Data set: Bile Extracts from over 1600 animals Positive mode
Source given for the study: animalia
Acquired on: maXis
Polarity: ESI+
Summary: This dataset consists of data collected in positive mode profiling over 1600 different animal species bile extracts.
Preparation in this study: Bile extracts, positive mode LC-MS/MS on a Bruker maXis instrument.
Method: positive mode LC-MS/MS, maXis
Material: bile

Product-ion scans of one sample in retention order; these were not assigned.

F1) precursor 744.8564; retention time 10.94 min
134.0239 4
135.0047 29
158.9686 13
176.0633 7
200.9507 100
216.9329 6
226.9538 38
228.9606 4
233.9793 4
234.9093 4
270.0003 7
270.9756 30
271.9620 5
272.9181 4
276.9410 5
295.9583 4
336.9189 30
362.9040 5
404.9138 14
404.9748 4
406.9280 6
430.9124 6

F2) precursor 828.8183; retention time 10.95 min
135.0027 9
158.9646 24
200.9546 23
216.9280 25
218.9208 14
226.8869 6
226.9514 100
227.9594 8
268.9498 8
270.9756 15
284.9150 8
294.9330 8
295.0977 6
352.9026 19
354.8813 8
354.9058 12
362.9209 8
379.0873 5
420.7840 5
420.8237 7
420.8732 23
422.8726 7
430.9102 7
472.8965 10
514.9349 6
558.9529 6
692.5759 9
694.6127 8

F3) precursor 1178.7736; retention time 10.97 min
158.9625 8
200.9531 9
216.9246 8
226.9514 100
268.9579 8
270.9760 10
294.9372 15
362.9258 44
429.2361 5
430.9130 67
431.9196 7
432.9147 5
498.9045 43
502.0009 5
566.8530 15
566.8890 15
566.9183 23
634.8334 14
634.8782 20
688.9457 6
702.7336 6
702.8085 8
702.8585 19
703.8770 8
770.7777 11
770.8185 12
770.8668 27
1041.9573 5

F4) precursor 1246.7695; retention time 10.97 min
135.0029 9
226.9514 100
285.0229 6
294.9443 14
362.9075 22
362.9351 24
404.9168 5
430.9171 44
431.9332 5
498.9109 20
499.9065 8
566.8226 9
566.8903 34
634.7974 6
634.8532 27
702.8231 17
702.8686 37
703.8550 6
770.7167 8
770.8651 12
771.8047 6
838.7982 17
974.8271 8
1110.8151 5

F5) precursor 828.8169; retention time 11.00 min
158.9667 17
200.9523 10
216.8829 6
216.9174 17
218.9253 10
226.8783 6
226.9220 14
226.9534 100
243.9494 5
268.9438 5
270.9098 5
270.9817 21
280.8881 6
286.0375 6
294.9448 15
336.8969 6
336.9273 9
352.8959 21
354.8892 8
362.8694 8
362.9194 18
420.8721 7
422.8900 8
430.9150 8
556.8330 7
583.8818 7
692.6121 8
693.6158 6

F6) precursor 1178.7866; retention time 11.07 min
135.0022 6
158.9591 10
200.9073 6
216.9312 6
226.9550 100
270.9729 8
294.9467 17
362.9238 51
430.7863 7
430.9094 79
472.9044 6
498.8089 8
498.8919 34
566.8054 10
566.8888 40
567.8956 7
634.7051 8
634.8134 12
634.8713 30
702.8591 23
703.8420 6
705.8708 7
770.8553 13
838.8329 18
841.9139 7
906.7546 9
906.8383 8
930.7245 6

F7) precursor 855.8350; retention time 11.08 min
134.0240 7
135.0111 6
158.9637 24
176.0708 22
200.9484 9
216.9163 6
226.9511 100
227.9536 8
243.9426 16
244.9769 10
256.9496 10
270.9796 12
294.9315 10
310.9276 10
311.9247 16
312.0334 32
329.2474 6
352.9099 6
362.9285 19
378.9148 9
379.8898 6
379.9309 13
404.9100 6
430.9193 26
447.8885 9
447.9151 10
498.9116 6
566.8470 6

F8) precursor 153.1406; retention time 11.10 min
96.0804 14
111.0965 7
136.1172 5
138.1131 6
153.1396 100

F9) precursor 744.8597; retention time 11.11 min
135.0037 12
158.9611 12
174.9503 5
176.0648 7
198.9533 7
200.9516 100
202.9953 6
226.9505 58
228.9535 9
268.9430 8
269.9923 19
270.9763 61
336.9204 26
362.9139 7
404.9248 8
430.9113 5
472.8802 5
472.9301 5

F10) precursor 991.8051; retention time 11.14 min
158.9666 29
176.0604 10
218.9131 6
226.9527 100
243.9503 10
270.9741 10
309.9691 6
311.0098 14
311.9348 7
312.0463 12
336.9181 10
362.9263 26
378.9094 15
378.9991 9
379.9128 7
406.9548 8
430.8799 9
430.9182 17
447.9031 14
448.9281 8
472.9094 19
498.8954 11
502.8722 6
514.9051 10
515.8528 7
515.9083 6
623.8564 6
686.6081 6

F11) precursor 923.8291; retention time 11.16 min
99.0636 7
158.9673 26
200.9535 17
216.9279 7
226.9512 100
227.9500 10
243.9482 18
270.9789 5
311.9289 8
311.9748 5
312.0480 8
362.8288 9
362.9259 37
379.9165 12
430.9009 24
431.9140 15
436.9382 6
446.9086 6
447.8871 16
498.9027 7
518.9901 8
535.9737 6
566.8583 6
744.7843 6
838.8129 6
922.0226 5

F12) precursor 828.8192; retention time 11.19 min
135.0029 15
158.9642 19
200.9593 11
216.9245 28
217.9312 5
218.9212 8
226.9086 9
226.9522 100
240.9492 5
270.9698 6
270.9969 5
285.9338 7
294.9386 6
310.9379 5
312.9377 6
352.8948 29
355.0766 6
362.8898 7
362.9217 17
372.9002 5
406.9661 6
420.8701 11
422.9018 5
430.9068 9
491.9605 5
556.8914 7
618.0221 5
690.6247 5

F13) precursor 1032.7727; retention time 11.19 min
158.9656 10
172.9591 6
175.0420 9
200.9629 8
216.9154 11
218.9915 6
226.9526 100
227.9506 6
270.9828 13
294.9248 13
336.9304 6
352.9036 12
362.9205 19
418.9855 6
420.8828 17
421.8825 11
422.8910 6
430.9183 16
446.9215 6
488.8601 7
491.9410 6
498.8677 6
498.8987 7
566.8883 6
608.8864 9
626.8438 6
694.8534 6
696.9113 6

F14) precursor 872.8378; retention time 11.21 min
158.9637 13
226.9037 6
226.9495 100
269.9905 7
270.9759 8
294.9419 13
352.8849 4
362.9232 50
379.9182 4
397.0283 4
420.9345 4
430.8436 4
430.9039 27
431.9093 4
464.9185 7
472.8634 4
498.8640 6
498.9105 14
566.8412 4
566.8962 11
634.8528 5
669.1729 4
702.8611 7

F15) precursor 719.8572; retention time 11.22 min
158.9641 12
159.9616 4
175.0280 7
176.0670 11
200.9533 9
226.9517 100
227.9563 5
242.9211 8
242.9435 6
243.9252 8
244.0435 5
244.9465 5
244.9770 6
267.2860 4
309.0230 5
310.8942 5
310.9904 14
312.0325 10
313.0451 5
324.0032 4
343.2368 5
362.8748 7
362.9220 8
379.9779 5
449.9791 4
473.0631 4
608.8916 4

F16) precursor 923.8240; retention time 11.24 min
119.9961 5
158.9665 20
200.9458 5
226.8548 5
226.9095 14
226.9528 100
243.9465 10
270.9766 13
294.9439 9
298.0285 6
309.9851 5
310.9255 6
311.9476 6
315.0015 6
362.9281 30
370.9782 5
379.9142 10
430.9122 22
437.1451 5
447.8702 6
447.8998 7
448.9775 5
468.9308 6
498.9052 11
516.0001 8
581.9121 7
582.8730 7
583.9256 7

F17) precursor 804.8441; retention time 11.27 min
134.9754 4
135.0030 4
158.9653 18
200.9429 7
226.9528 100
227.9627 9
243.9424 5
258.9552 5
294.9386 17
312.0478 4
331.1570 4
336.9509 4
362.9267 36
381.2095 4
430.9122 29
463.2296 6
478.9556 4
498.8617 5
498.8976 14
499.9013 4
501.9442 5
566.8769 7
770.8494 6

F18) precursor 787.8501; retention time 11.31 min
135.0052 8
158.9673 16
159.9707 4
174.9571 4
175.0266 4
176.0746 5
184.0748 4
200.9466 6
226.8894 4
226.9520 100
227.9507 4
243.9273 13
243.9452 14
244.9763 5
270.9773 8
272.0281 6
294.9290 6
311.0054 6
312.0413 12
313.0262 4
314.9555 6
336.9324 5
338.9613 4
362.9196 13
379.9007 10
430.8828 7
430.9162 4
566.8790 4

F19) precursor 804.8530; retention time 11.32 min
158.9685 12
176.0643 4
200.9545 8
217.9190 4
226.9510 100
227.9708 5
260.9583 5
270.9781 9
294.9353 14
352.8792 5
362.8071 4
362.9205 23
392.8504 4
430.8169 8
430.9120 29
434.8888 4
460.8770 3
464.9048 4
498.8628 4
498.9016 5
535.0403 5
565.9772 3
575.1625 4
601.9929 4
604.9423 4
634.8610 5
702.8594 3
770.8367 5

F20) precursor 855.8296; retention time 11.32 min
135.0116 5
158.9666 27
164.0243 5
200.9472 9
226.9189 9
226.9499 100
227.9355 5
227.9598 6
243.9459 21
244.9796 7
256.9559 6
264.2761 4
270.9628 9
294.9409 9
310.9974 5
311.9930 7
312.0379 9
314.9746 6
336.9220 5
362.9213 23
378.9139 9
379.9180 11
430.9171 15
447.9034 19
479.1989 5
566.8575 5

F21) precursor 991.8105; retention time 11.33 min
135.0038 16
158.9634 15
226.9499 100
227.9500 7
243.9456 18
270.9728 7
294.9323 13
310.9305 10
311.0088 6
312.0331 8
329.2421 8
352.3825 6
362.8405 7
362.9128 17
363.9330 7
379.9052 13
380.0149 7
430.9102 27
431.8883 6
447.9097 24
447.9939 6
479.2955 6
498.8956 10
515.9058 6
583.8815 10
702.8558 7
707.1451 6
989.2184 7

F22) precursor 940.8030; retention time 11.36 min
158.9383 6
158.9660 17
200.9414 7
226.9508 100
227.9581 9
243.9448 8
250.1766 6
270.9774 5
294.9260 15
298.0155 7
302.9842 5
326.9416 6
327.0083 5
330.9356 5
362.9220 44
379.9227 6
430.9068 38
461.1978 5
464.9213 6
474.9423 6
498.8997 9
534.9207 5
566.8918 12
634.8767 8
802.6510 5

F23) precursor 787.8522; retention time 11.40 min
158.9665 40
162.0347 5
176.0703 20
200.9512 17
226.8467 5
226.9523 100
243.9321 18
244.9731 6
270.9829 9
294.9396 13
311.0062 9
311.9317 11
312.0353 13
312.9938 5
336.9204 9
362.9281 12
382.1908 5
430.8687 5
430.9111 6
444.9208 6
447.0624 5
447.9030 13

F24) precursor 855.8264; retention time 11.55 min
158.9664 20
162.0327 6
175.0322 6
176.0508 14
176.0719 8
200.9545 13
226.8942 6
226.9494 100
243.9387 26
276.9530 6
294.9297 15
310.9028 7
310.9289 5
311.0233 6
312.0372 14
338.9764 9
362.8492 11
362.9010 8
362.9390 14
379.9109 11
415.0438 5
430.9180 15
447.8727 7
447.9071 18
447.9898 9
468.9678 6
499.9070 6
770.8719 6

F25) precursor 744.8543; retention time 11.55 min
135.0070 47
158.9494 6
158.9713 16
176.0664 9
200.9520 100
226.9508 59
243.9511 6
265.9601 7
269.9944 16
270.9155 6
270.9781 51
272.0543 5
336.9292 27
337.9313 8
362.9179 9
379.9161 6
404.8911 8
406.9262 8
430.9151 8
476.9155 8
516.8278 5
674.6022 18
675.6061 8
676.5788 12

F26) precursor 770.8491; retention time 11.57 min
158.9274 1
158.9658 13
159.9578 1
216.9250 1
226.8777 1
226.9515 100
227.9494 4
228.9565 1
294.9379 10
298.0241 3
362.9231 13
430.9126 8
498.9057 2

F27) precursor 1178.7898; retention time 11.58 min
158.9631 13
226.9508 79
227.9484 6
294.9196 9
294.9472 10
338.9635 5
362.9278 52
430.9095 100
431.8907 5
431.9249 13
447.9145 7
464.9791 5
498.7518 6
498.9077 36
501.9639 5
566.7736 5
566.8914 52
634.8682 29
635.8321 5
635.8898 6
662.9321 5
702.7955 9
702.8500 13
770.8568 18
838.7365 7
838.8340 13
974.8004 5
1042.7751 6

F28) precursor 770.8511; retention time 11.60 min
158.9653 18
160.9676 1
162.0326 2
226.9519 100
227.9488 3
228.9545 2
294.9337 9
298.0249 2
362.8337 2
362.9197 14
430.9119 5

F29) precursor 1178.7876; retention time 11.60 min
158.9678 19
226.9520 95
243.0631 6
270.9918 8
294.9052 12
294.9373 21
353.0004 6
362.9213 63
430.9091 100
431.9156 18
498.9043 42
499.8975 8
500.8577 6
501.9755 7
509.2248 6
566.8955 40
568.9683 7
569.9917 6
634.8785 30
635.8829 8
702.8618 23
704.8682 6
705.9735 6
770.7563 6
770.8498 16
772.8701 6
838.8450 12
906.8189 7

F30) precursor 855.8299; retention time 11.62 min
107.9705 10
120.9915 5
158.9669 21
176.0680 24
200.9556 7
226.9537 100
243.9420 17
270.9794 11
294.9244 6
311.0073 8
311.9286 17
312.0219 7
312.0511 7
312.9870 7
315.0072 7
329.1668 5
348.9834 5
362.9266 23
379.9206 5
430.9058 13
447.9087 25
448.0162 5
472.8306 6
566.9023 5
610.9236 5

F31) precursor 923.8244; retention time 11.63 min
158.9386 7
158.9663 8
172.9830 6
176.0638 6
200.9486 6
226.9077 13
226.9537 100
227.9553 9
243.9509 8
270.9881 7
294.9188 9
310.9165 7
310.9983 8
312.0484 11
312.9728 8
336.9276 6
351.0137 6
362.9286 25
379.9196 9
430.8945 18
437.1702 6
447.9062 18
462.8793 6
472.8947 9
515.8790 8
566.8694 8
582.8649 6
651.8904 6

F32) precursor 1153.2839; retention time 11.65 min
158.9669 7
226.9551 39
227.9529 5
270.9769 19
294.9416 8
336.9203 8
358.0576 4
362.9229 6
404.9212 5
430.9171 22
472.8888 9
474.9383 12
498.9036 9
540.8976 5
541.8954 8
542.9238 10
566.9131 5
608.8405 4
610.8734 5
610.9118 4
634.8835 10
678.8993 4
702.8513 7
838.8403 4
1151.0636 5
1151.1334 8
1151.2880 68
1153.2805 100

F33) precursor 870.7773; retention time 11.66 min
158.9670 21
200.9517 4
216.9219 3
218.9088 3
226.8981 3
226.9513 100
270.9769 4
294.9358 5
326.9568 3
327.0159 5
362.8874 6
362.9227 11
392.9438 3
429.7760 3
430.9103 12
461.1680 3
466.8958 3
498.9125 5

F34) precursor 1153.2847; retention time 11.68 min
158.9618 9
226.9498 39
270.9761 6
294.9422 5
336.9206 6
337.9801 5
355.0747 7
362.9236 18
406.9583 12
430.9061 19
437.1427 4
447.9817 4
472.8802 8
472.9057 9
474.9443 20
498.8893 9
540.8916 8
542.9350 5
583.8663 4
608.8911 7
610.8741 8
612.9291 5
619.5561 5
678.8832 4
746.9028 7
1151.0450 7
1151.2872 100
1153.2885 95

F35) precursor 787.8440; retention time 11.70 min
107.9697 7
135.0090 7
158.9635 50
176.0644 15
184.0746 11
200.9529 12
216.0584 5
226.9513 100
227.9532 6
243.9390 36
244.9719 6
294.9174 6
308.9559 7
310.9220 6
310.9977 8
311.9834 8
312.0397 16
362.9106 12
379.9149 6
379.9631 6
380.9345 5
430.9102 9
498.8993 6
567.0669 7

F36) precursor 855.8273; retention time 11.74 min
107.9699 5
140.0717 5
158.9707 17
172.0398 8
176.0700 7
200.9539 5
216.8876 5
226.9034 7
226.9512 100
227.9592 7
228.9480 4
243.9420 20
246.1322 4
270.9816 5
294.9347 11
301.1516 5
310.9999 5
312.0408 14
312.9727 5
329.2462 5
336.9135 6
336.9391 5
362.9266 24
379.9117 14
430.8976 9
446.8497 5
446.9591 4
447.9002 8

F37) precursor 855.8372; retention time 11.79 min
158.9259 4
158.9676 25
176.0388 4
200.9508 8
226.8959 5
226.9544 100
227.9543 4
242.0005 5
243.9448 18
244.8965 4
244.9814 4
270.9523 5
294.9387 10
297.9887 4
310.9289 7
311.9243 5
312.0417 11
313.9387 5
319.0157 4
329.2072 4
337.0432 4
362.9140 10
379.9150 10
380.9471 4
430.9090 11
447.9050 8
498.9178 4
787.8663 4

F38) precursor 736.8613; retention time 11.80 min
135.0031 6
158.9655 15
175.0392 4
200.9592 8
216.9245 5
226.9504 100
227.9547 10
265.9648 7
270.9614 6
294.9352 28
329.0034 5
362.9243 28
396.8913 5
396.9454 4
430.9080 24
498.9038 4
634.8752 8
670.6258 5
673.9960 5

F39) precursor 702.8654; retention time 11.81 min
158.9649 26
159.9755 2
160.0422 1
162.0590 2
200.9518 1
226.9524 100
227.9584 5
228.9555 1
294.9137 2
294.9363 4
362.9267 11
430.8426 1
430.9123 3

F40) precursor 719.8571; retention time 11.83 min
107.9716 12
134.0160 5
135.0064 6
158.9670 39
176.0663 26
200.9516 11
226.9489 100
243.9435 42
294.9369 8
297.0023 7
309.2882 6
311.0177 6
312.0023 8
312.0462 10
315.0092 7
322.9550 7
336.8976 6
380.0182 6
430.9121 10
511.1537 6

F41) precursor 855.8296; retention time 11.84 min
135.0055 9
158.9626 15
176.0734 14
200.9529 7
226.9198 14
226.9530 100
243.0186 7
243.9074 13
243.9413 20
265.9632 6
270.9817 7
287.9437 6
294.9369 8
310.0038 8
311.9142 13
312.0399 10
336.9274 6
362.9335 19
363.9345 8
379.8972 10
380.0293 7
406.9458 6
430.8980 20
447.9049 10
448.9251 6
498.9048 6
566.8925 7
627.8476 6

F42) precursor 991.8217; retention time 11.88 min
158.9657 24
174.9567 6
200.9588 7
226.9508 100
227.9584 8
243.9398 13
269.9974 6
270.9728 6
311.0057 7
311.9293 9
350.0255 5
362.9249 28
378.8761 10
378.9897 6
379.9208 10
430.8809 13
430.9154 18
447.8914 13
448.9553 7
498.9022 17
515.9056 9
528.8647 6
542.9299 7
566.8691 8
567.0769 5
583.0328 8
583.8765 7
719.8502 6

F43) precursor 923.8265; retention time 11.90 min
158.9739 10
162.0620 4
175.0304 6
200.9561 6
226.9534 100
243.9465 15
270.9764 5
294.9415 7
298.0157 5
309.9881 5
312.0112 4
312.0390 8
336.9167 4
362.9333 13
379.9145 19
418.9637 4
429.9959 4
430.9107 15
447.9112 14
447.9980 4
448.9100 4
448.9547 4
450.9420 4
465.2156 5
498.8951 6
566.8588 5
583.8665 6
651.8630 4

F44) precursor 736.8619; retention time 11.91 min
158.9641 23
200.9530 3
226.9506 100
227.9416 3
243.9361 6
258.9641 4
270.9742 3
294.8885 6
294.9451 12
326.0166 3
336.9288 3
362.8794 5
362.9301 20
394.8906 4
396.9377 4
430.9069 10
467.8631 3

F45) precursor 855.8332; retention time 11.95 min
135.0004 8
158.9640 30
162.0528 6
174.9535 6
200.9481 5
226.8645 6
226.9068 11
226.9524 100
243.9383 22
270.9595 9
294.9386 12
308.8939 4
311.0036 10
311.8771 4
311.9272 12
312.0435 11
314.9933 5
362.8951 6
362.9282 14
364.9388 7
378.8978 4
379.9158 18
404.9091 6
430.9165 18
447.9015 11
498.8198 6
515.8920 5
586.9849 4

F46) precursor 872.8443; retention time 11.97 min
135.0038 4
158.9674 11
161.0226 4
162.0444 3
191.0352 5
200.9500 5
226.9513 100
227.9557 8
243.9377 4
256.8976 3
270.9706 5
294.9104 4
294.9393 7
298.0126 4
336.9030 4
362.9219 20
363.9254 3
379.9303 3
392.8753 4
430.9148 11
467.1338 3
480.8911 3
487.1725 3
498.8858 5
566.8938 6
604.8447 3
626.8379 3

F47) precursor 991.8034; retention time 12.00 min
132.9907 6
158.9613 16
200.9452 10
226.8880 8
226.9540 100
227.9567 12
243.9406 7
270.9767 16
294.9458 12
298.0275 6
310.8915 7
311.0132 9
311.9213 6
312.0325 15
362.9291 46
376.9776 6
378.9662 6
379.9158 10
430.9041 24
430.9182 25
447.8972 20
451.7740 6
498.8947 8
515.8514 10
515.8964 15
566.8428 7
583.8806 8
651.7513 6

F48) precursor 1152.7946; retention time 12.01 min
135.0068 14
158.9633 16
226.9533 100
260.9379 7
270.9669 6
270.9901 18
294.9350 12
336.9202 10
362.8993 14
406.9505 6
407.9564 6
430.9189 27
450.0612 6
472.9044 16
474.9402 16
498.8779 7
498.9123 12
540.8967 10
566.8444 8
582.0028 6
608.8320 6
608.8814 13
610.9116 10
629.9462 6
787.8259 6
882.8457 6
906.8482 9
1053.4547 6

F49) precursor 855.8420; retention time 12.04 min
158.9677 14
200.9541 5
226.9523 100
243.9456 15
244.9449 4
270.9846 3
294.9402 5
311.9281 5
312.0454 4
313.0407 4
336.9195 4
362.9310 11
363.9321 3
376.8272 3
379.8888 4
379.9170 12
380.9472 7
381.9146 3
430.8663 4
430.9254 9
447.8596 7
447.8990 10
448.9118 3
498.9036 3
583.0010 3
583.8815 3
587.0234 3
691.6527 3

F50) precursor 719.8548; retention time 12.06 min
107.9664 9
135.0020 8
158.9649 27
162.0187 6
162.0523 5
167.0603 5
175.9546 8
176.0642 8
200.9484 7
204.9610 6
226.9544 100
227.9610 7
228.9448 6
243.9076 7
243.9385 28
311.9138 10
312.0417 6
312.9421 6
313.0373 6
447.8912 7
556.7879 5

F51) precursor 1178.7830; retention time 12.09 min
135.0024 5
158.9658 15
226.9517 100
270.9750 5
294.9424 18
362.9193 41
364.9457 5
430.7812 5
430.9120 37
437.1760 5
488.8463 5
498.7894 5
498.8158 7
498.9025 30
540.8945 7
566.8641 22
566.9002 18
568.9010 5
600.8676 5
634.8008 5
634.8847 23
702.8654 17
703.8475 7
770.8159 9
770.8690 17
772.8549 5
838.7822 8
838.8351 7
